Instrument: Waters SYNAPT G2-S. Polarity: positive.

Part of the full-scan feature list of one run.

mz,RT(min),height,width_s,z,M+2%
539.395,1.41,2.5e3,20,-,-
285.174,1.41,2.4e3,10,-,-
324.229,1.41,2.3e3,15,-,-
359.245,1.41,1.8e3,9,-,-
298.873,1.41,1.8e3,9,-,-
327.229,1.45,4.4e3,11,-,-
284.155,1.45,2.7e3,80,-,-
357.173,1.45,2.4e3,20,-,-
409.233,1.47,3.3e3,18,-,-
367.247,1.47,2.3e3,22,-,-
371.211,1.48,4.0e3,21,-,-
365.206,1.48,3.4e3,27,-,-
453.369,1.48,2.6e3,20,-,-
510.893,1.48,2.5e3,13,-,-
400.254,1.50,2.8e3,59,-,-
482.405,1.50,2.4e3,42,-,-
363.791,1.50,2.1e3,14,-,-
325.273,1.53,3.1e3,61,-,-
540.414,1.53,2.6e3,11,-,-
473.326,1.53,2.6e3,5,-,-
408.130,1.53,2.4e3,19,-,-
468.389,1.53,2.3e3,32,-,-
413.325,1.53,2.0e3,9,-,-
509.457,1.53,1.9e3,15,-,-
367.213,1.55,2.4e3,7,-,-
149.962,1.55,2.0e3,7,-,-
579.535,1.55,1.9e3,13,-,-
439.354,1.57,2.9e3,17,-,-
428.284,1.57,2.6e3,18,-,-
395.277,1.57,2.4e3,56,-,-
847.541,1.57,2.2e3,12,-,-
414.215,1.57,2.2e3,12,-,-
194.119,1.57,1.9e3,10,-,-
495.341,1.60,2.5e3,8,-,-
395.216,1.62,5.4e3,12,-,-
311.128,1.62,2.5e3,19,-,-
667.429,1.62,2.4e3,10,-,-
299.259,1.62,2.0e3,11,-,-
665.511,1.64,2.7e3,11,-,-
529.348,1.65,2.3e3,12,-,-
639.575,1.65,2.3e3,41,-,-
331.157,1.65,2.3e3,21,-,-
265.903,1.65,2.2e3,11,-,-
250.860,1.65,2.1e3,15,-,-
383.213,1.67,3.6e3,32,-,-
351.252,1.67,2.7e3,14,-,-
517.370,1.67,2.2e3,19,-,-
365.199,1.69,3.7e3,9,-,-
539.350,1.69,3.6e3,44,-,-
663.453,1.69,2.8e3,9,-,-
495.441,1.69,2.3e3,29,-,-
285.173,1.69,2.1e3,9,-,-
714.538,1.71,3.0e3,47,-,-
752.074,1.71,2.9e3,23,-,-
626.572,1.71,2.0e3,15,-,-
350.199,1.71,2.0e3,10,-,-
327.224,1.72,5.9e3,74,-,-
421.326,1.72,3.3e3,74,-,-
353.176,1.72,2.6e3,51,-,-
381.275,1.72,2.4e3,18,-,-
365.191,1.72,2.4e3,6,-,-
464.374,1.72,2.1e3,19,-,-
392.816,1.72,2.0e3,22,-,-
843.398,1.76,2.3e3,24,-,-
363.791,1.76,2.2e3,9,-,-
342.174,1.78,3.2e3,19,-,-
667.420,1.79,2.2e3,7,-,-
524.360,1.81,2.4e3,5,-,-
449.374,1.81,1.9e3,8,-,-
1078.818,1.83,2.3e3,9,-,-
331.101,1.83,2.1e3,29,-,-
327.229,1.86,3.1e3,8,-,-
539.395,1.86,2.8e3,20,-,-
139.964,1.86,2.3e3,35,-,-
231.211,1.86,2.2e3,6,-,-
74.953,1.86,2.0e3,11,-,-
